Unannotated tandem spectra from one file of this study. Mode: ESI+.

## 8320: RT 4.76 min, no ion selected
ProductMz;Intensity
184.1000;100

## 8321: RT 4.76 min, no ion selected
ProductMz;Intensity
184.1000;100

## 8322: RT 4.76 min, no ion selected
ProductMz;Intensity
184.1000;100

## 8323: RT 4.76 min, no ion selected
ProductMz;Intensity
346.3000;100

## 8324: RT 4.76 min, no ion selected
ProductMz;Intensity
627.5000;100

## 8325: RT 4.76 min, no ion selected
ProductMz;Intensity
605.6000;100

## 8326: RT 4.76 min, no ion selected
ProductMz;Intensity
649.5000;100

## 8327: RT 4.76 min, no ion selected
ProductMz;Intensity
184.1000;100

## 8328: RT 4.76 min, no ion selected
ProductMz;Intensity
627.5000;100

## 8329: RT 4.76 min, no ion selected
ProductMz;Intensity
625.5000;100

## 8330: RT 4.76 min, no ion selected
ProductMz;Intensity
623.5000;100

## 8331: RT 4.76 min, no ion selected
ProductMz;Intensity
570.6000;100

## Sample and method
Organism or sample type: Mus musculus
MS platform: Agilent 6460 QQQ
Study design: Mouse liver metabolites were mixed with condensates of the MED1 low-complexity domain and phage lambda RNA. Input, aqueous and condensate phases were compared to quantify phospholipid enrichment using isotope-labelled standards. Subsets varied the timing of metabolite addition and the heat step.
Extract: no heat step
Treatment: MED1 low-complexity domain with 150 nM RNA
Fraction: aqueous
Method: standard dilution 1 in 20
Material: liver metabolite extract with MED1 condensates
Metabolite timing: added before incubation
Data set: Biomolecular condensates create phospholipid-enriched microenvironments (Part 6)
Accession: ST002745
